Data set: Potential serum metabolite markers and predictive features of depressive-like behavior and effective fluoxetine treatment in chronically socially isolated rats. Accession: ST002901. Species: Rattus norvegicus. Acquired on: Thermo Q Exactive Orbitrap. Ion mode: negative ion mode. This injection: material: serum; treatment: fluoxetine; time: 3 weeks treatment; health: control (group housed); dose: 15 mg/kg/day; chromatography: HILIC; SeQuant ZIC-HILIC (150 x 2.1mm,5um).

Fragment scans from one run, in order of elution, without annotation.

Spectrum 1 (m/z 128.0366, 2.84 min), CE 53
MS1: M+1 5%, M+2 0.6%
55.0530 593
68.9943 654
91.9732 999
91.9785 752

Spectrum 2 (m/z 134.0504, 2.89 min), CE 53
55.7105 78
62.2027 81
74.6643 85
91.9746 170
124.2796 107
134.0504 999

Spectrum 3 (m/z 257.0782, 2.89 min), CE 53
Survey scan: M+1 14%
50.9507 201
90.1002 224
128.0369 999
142.8258 266

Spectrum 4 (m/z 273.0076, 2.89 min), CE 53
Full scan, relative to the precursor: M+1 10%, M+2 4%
51.9625 103
91.9750 230
94.9131 98
99.9714 93
121.9664 94
133.0309 477
134.0387 999
149.0618 283
178.0281 849
193.0506 725
195.0575 189
251.0046 112

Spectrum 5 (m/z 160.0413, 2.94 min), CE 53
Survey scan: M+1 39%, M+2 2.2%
91.9726 37
91.9774 34
92.0513 39
116.0522 41
132.8708 26
160.0416 999

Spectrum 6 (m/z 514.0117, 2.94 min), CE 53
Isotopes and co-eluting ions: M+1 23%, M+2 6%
80.9516 115
91.9745 202
133.0309 266
134.0385 585
137.0255 139
160.0412 575
178.0282 273
193.0509 999
229.9512 125
257.1570 148
273.0074 176
387.1580 135

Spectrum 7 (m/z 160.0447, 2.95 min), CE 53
71.0325 20
92.0514 39
116.0516 44
118.0314 65
160.0415 999

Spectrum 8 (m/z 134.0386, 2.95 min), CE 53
51.6331 737
58.6222 798
65.2837 898
71.8263 999
91.9725 943

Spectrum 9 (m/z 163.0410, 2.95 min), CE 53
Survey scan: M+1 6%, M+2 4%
53.9051 39
93.0353 126
106.0438 44
119.0516 999
163.0418 54

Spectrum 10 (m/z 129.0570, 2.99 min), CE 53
54.1638 725
66.1736 689
69.9526 837
74.8565 915
77.3777 872
84.9436 999
108.2513 878
123.7744 848

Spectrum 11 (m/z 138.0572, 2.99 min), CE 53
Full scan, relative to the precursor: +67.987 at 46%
51.2460 319
56.5265 292
81.2947 377
88.0079 343
102.5075 334
105.2862 447
108.0467 508
138.0573 999

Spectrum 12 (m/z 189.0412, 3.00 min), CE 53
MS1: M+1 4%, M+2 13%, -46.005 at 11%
55.1133 225
70.3361 209
129.0207 999
189.0419 340

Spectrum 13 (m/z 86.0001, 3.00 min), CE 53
57.6704 213
71.4753 178
86.0003 999

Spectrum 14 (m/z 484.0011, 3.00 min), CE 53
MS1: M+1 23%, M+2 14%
51.9270 162
78.6159 183
119.0516 999
141.6613 207
156.7180 221
163.0417 285
189.4198 225

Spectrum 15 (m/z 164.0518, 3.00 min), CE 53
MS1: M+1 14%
55.2983 775
56.3596 636
57.9023 676
63.8691 999
65.5189 817
66.0098 916
85.3463 917
91.9758 894
111.1658 824
134.2351 747

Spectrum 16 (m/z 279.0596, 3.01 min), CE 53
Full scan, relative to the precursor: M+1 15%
63.0928 120
90.0758 129
128.0366 999
150.0326 142
279.0599 219

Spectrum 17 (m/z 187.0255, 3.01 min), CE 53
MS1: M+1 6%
72.9600 144
115.0225 999
137.0758 186
187.0271 290

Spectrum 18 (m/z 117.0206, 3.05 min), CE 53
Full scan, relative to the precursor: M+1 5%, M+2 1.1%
54.9392 52
55.0188 83
73.0296 999
99.9267 396
117.0209 128

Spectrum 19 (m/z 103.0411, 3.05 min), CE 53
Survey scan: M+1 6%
57.0343 550
59.0138 999
73.0295 389
103.0408 870

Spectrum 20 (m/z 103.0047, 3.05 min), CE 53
57.0344 527
59.0137 999
73.0297 371
96.8553 104

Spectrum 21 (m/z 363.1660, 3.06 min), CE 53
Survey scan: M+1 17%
55.6819 457
57.6039 409
70.8732 401
91.9758 999
187.1341 760
240.3001 554

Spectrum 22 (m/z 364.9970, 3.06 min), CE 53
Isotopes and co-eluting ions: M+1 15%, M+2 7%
65.0032 999
95.0151 393
107.0147 582
150.9519 420
285.0405 631
364.9961 672

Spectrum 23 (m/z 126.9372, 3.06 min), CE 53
66.9694 814
67.3993 741
75.3682 806
87.6313 871
89.8180 827
107.9718 999

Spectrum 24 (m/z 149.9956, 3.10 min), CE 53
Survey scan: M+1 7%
59.5860 358
60.3464 391
60.3728 362
62.1166 452
74.7967 386
76.5137 437
149.9956 999

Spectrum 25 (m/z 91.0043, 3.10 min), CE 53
53.3952 693
64.6079 690
68.9605 724
70.2355 731
75.8446 910
76.7369 736
79.2968 812
79.3019 736
84.9818 999

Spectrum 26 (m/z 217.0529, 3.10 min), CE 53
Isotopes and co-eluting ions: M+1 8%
51.2102 77
54.1173 68
55.4531 65
70.8184 72
76.5843 81
115.0222 999
202.9688 83
213.7203 89
217.0531 387

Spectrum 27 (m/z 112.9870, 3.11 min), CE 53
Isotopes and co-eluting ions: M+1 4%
55.3650 257
66.0137 315
68.9959 999
73.5632 308

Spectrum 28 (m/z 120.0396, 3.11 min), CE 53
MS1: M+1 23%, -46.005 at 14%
59.0139 282
70.0521 306
72.9931 443
75.0090 295
120.0397 999

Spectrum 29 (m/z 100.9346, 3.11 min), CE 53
51.2083 999
84.3854 966

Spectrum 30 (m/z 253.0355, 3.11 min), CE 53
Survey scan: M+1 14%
59.0137 999
87.0096 776
96.1243 641
226.7792 632

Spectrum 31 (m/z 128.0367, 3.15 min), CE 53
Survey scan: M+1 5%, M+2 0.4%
82.0303 26
98.9520 8
107.0064 9
128.0366 999

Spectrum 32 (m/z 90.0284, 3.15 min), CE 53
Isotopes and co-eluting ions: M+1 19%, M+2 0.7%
60.9309 25
73.9386 25
88.0128 35
90.0285 999

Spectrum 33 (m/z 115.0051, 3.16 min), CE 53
91.9752 999

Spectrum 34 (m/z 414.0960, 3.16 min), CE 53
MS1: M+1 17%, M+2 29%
50.9492 405
59.3363 450
73.6109 523
92.6148 517
94.6053 515
117.3242 510
117.7287 555
120.7263 539
414.0956 999

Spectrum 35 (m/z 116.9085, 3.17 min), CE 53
55.0188 110
73.0296 999
83.9111 59
99.9269 288

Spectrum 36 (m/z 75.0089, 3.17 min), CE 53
51.6869 285
52.3833 278
67.9453 288
75.0090 999

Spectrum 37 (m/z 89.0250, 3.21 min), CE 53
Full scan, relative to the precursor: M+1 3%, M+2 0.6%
71.0138 27
87.0095 19
89.0251 999

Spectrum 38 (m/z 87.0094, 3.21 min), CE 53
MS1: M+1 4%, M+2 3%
50.5371 108
67.3138 150
87.0092 999

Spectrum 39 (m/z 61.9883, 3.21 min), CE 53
61.9883 999

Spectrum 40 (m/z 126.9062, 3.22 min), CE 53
80.9336 17
82.9467 21
91.9744 24
126.9064 999

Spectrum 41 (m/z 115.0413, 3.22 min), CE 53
70.3668 788
76.9318 812
85.6376 999
91.6837 898
111.9436 915

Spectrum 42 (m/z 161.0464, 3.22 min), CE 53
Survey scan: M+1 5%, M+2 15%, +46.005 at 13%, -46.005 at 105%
71.0496 521
87.0092 999
91.9739 519
112.9601 427

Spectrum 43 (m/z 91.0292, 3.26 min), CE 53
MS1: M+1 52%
63.7874 146
63.8557 214
91.0293 999

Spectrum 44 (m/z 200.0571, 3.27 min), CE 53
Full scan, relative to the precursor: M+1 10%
50.6764 364
55.1951 378
91.9763 999
93.6103 433
98.2257 412
156.0685 732
200.0574 807

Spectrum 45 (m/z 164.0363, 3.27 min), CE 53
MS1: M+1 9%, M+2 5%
91.9728 153
91.9772 190
92.0514 999
125.0367 124

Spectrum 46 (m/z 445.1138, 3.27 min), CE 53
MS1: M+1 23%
85.0308 442
120.0920 421
254.0594 823
354.8646 464
445.1141 999

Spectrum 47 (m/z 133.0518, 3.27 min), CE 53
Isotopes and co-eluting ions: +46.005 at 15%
55.2120 565
57.7809 530
59.3302 496
65.7353 607
83.5396 622
133.0521 999

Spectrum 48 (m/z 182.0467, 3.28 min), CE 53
50.0855 247
53.2946 246
54.2472 251
58.5807 267
60.3127 232
64.6793 264
69.6407 241
75.3441 260
83.6474 270
86.9173 250
105.7687 260
108.0469 649
120.3161 265
138.0572 999

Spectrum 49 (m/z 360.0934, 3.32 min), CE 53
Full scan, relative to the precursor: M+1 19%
58.9335 230
59.9014 240
61.9883 999
93.0035 266

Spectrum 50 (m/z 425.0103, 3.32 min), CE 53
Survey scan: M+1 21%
87.2109 176
90.5635 158
91.9730 484
95.4688 195
126.9066 999
162.3257 148
165.4057 194
342.3950 196

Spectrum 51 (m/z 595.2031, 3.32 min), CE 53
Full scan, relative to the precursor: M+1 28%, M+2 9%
59.0137 881
121.0678 999
135.9222 951
260.2300 993
264.9843 942
385.2315 981

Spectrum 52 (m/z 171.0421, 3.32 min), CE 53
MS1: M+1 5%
59.9752 191
63.8953 198
63.9802 173
91.9762 595
100.0413 999

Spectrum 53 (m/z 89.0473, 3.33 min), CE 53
71.0139 999
87.0095 735

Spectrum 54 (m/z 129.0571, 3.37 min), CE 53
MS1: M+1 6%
51.1846 720
91.9734 999

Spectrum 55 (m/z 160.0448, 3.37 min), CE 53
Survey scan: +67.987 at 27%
57.0119 629
58.0297 999
63.4085 639
72.8303 572
84.5350 616
91.9739 759
116.6486 705

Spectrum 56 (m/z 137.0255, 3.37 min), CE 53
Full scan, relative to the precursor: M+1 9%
65.0396 35
79.9578 72
91.9762 36
93.0355 999
137.0257 78

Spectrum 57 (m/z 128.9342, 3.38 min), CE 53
50.2948 538
53.2610 488
91.9738 999

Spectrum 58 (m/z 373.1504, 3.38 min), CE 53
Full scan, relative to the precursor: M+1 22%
75.0088 406
91.9746 918
100.0895 482
200.0323 492
244.0476 422
332.8418 416
373.1480 999

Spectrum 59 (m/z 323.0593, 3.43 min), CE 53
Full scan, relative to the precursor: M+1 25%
57.0183 43
73.9506 37
79.9577 483
91.9754 71
92.0273 72
95.9533 61
96.9612 226
106.0438 200
108.0230 75
119.0516 126
121.0310 531
137.0535 46
213.0928 999
323.0596 453

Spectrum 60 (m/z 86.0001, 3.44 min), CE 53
57.5901 144
61.1735 172
81.1286 189
86.0001 999

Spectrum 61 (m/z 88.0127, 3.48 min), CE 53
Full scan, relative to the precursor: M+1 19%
51.2900 219
51.7589 208
59.9963 214
72.6876 294
80.3312 264
88.0129 999

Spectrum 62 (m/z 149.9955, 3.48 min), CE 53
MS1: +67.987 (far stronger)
59.3593 252
93.0356 999
134.9340 320
149.9962 736

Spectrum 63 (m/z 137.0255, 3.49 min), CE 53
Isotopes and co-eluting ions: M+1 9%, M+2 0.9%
66.0430 58
93.0355 197
94.0388 999

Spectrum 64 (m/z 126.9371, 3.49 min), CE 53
82.9465 999
83.0507 389
91.9739 412

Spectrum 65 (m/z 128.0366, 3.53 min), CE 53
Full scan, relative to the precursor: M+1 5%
58.9612 5
82.0302 36
84.0461 9
128.0368 999

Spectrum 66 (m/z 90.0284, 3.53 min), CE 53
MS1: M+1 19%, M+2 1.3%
50.6675 11
59.1900 12
59.8618 12
72.0172 22
73.0873 12
90.0284 999

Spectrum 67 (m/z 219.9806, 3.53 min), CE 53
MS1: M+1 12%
66.0430 23
93.0355 216
94.0389 999
96.0434 35
98.9570 43
138.0291 330
140.0335 46
219.9802 79

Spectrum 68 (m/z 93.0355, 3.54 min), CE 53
65.0146 5
65.0397 57
75.0242 7
93.0355 999

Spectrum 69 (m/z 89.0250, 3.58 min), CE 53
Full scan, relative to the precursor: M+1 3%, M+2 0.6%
63.0188 5
71.0139 29
86.0710 5
87.0093 19
89.0251 999

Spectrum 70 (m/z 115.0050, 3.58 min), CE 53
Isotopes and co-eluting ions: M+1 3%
62.7451 132
63.3844 140
71.0139 999
115.0051 216

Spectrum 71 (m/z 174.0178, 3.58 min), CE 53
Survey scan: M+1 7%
58.0298 113
79.9578 488
83.0071 108
94.0388 999
141.1607 110

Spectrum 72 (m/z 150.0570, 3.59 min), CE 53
93.0354 999
99.8657 52
106.0059 95
150.0570 268

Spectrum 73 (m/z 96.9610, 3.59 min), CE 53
79.9577 320
96.9611 999

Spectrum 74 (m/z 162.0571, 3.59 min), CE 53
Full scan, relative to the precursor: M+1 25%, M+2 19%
55.0352 65
78.0353 123
91.9774 112
134.0264 299
162.0573 999

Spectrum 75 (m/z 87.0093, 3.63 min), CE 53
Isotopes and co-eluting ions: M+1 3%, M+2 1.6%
51.7932 58
51.8353 84
63.7491 77
78.3921 85
78.6184 80
82.2800 71
87.0095 999

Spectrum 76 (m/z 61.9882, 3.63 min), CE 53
61.9883 999

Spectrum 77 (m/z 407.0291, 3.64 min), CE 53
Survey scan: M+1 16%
91.9732 385
93.0356 999
137.0258 456
168.0363 437
216.9815 521

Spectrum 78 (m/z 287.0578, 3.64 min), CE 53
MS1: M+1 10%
59.9920 123
78.0407 129
91.9758 127
103.9815 147
115.0221 999
221.1281 139
263.2215 154
287.0583 904

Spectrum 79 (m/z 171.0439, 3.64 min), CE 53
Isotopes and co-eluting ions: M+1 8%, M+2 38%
54.2020 716
55.9578 739
57.3080 706
69.6997 784
71.4506 706
73.4735 765
84.5952 759
103.0350 936
121.4619 859
164.5233 999

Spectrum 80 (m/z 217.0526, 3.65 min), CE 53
65.0396 30
93.0355 999
96.9611 39
137.0258 314

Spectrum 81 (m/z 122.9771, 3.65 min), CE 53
65.3412 34
79.9578 999
94.9817 181
113.2646 40
122.9772 238

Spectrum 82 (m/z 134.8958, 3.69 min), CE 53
55.0614 99
63.8896 102
71.9754 103
79.1129 106
99.9267 582
115.0221 136
134.8960 999

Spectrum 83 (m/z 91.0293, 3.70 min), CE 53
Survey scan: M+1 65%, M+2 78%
50.3641 152
63.0559 173
68.1108 189
91.0290 999

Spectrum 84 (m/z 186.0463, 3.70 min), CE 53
114.0260 999
120.0240 112
146.8936 110
186.0462 590

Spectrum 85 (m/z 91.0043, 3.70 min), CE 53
51.2155 745
52.4784 742
57.1107 793
66.0167 813
68.3399 954
69.5782 868
75.6785 999
76.8505 901

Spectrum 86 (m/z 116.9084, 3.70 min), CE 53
54.0518 85
71.0503 102
73.0296 999
99.9270 359

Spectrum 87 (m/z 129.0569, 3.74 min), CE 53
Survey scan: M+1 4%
63.0825 497
65.0795 515
68.9983 981
99.0096 999

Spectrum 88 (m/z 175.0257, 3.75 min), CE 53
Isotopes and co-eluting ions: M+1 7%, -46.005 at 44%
64.1259 300
87.0094 999
92.5662 315
109.9874 361
160.0125 320

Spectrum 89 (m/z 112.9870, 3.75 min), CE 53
50.7796 175
68.9958 999
79.3622 195
84.8067 190
91.8222 190

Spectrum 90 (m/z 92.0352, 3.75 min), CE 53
53.1720 328
59.9708 326
60.5421 314
64.4060 338
70.2634 345
75.8941 366
92.0353 999

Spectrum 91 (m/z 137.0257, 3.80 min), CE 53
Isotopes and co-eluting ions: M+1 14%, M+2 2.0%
65.0397 72
93.0355 999
137.0258 86
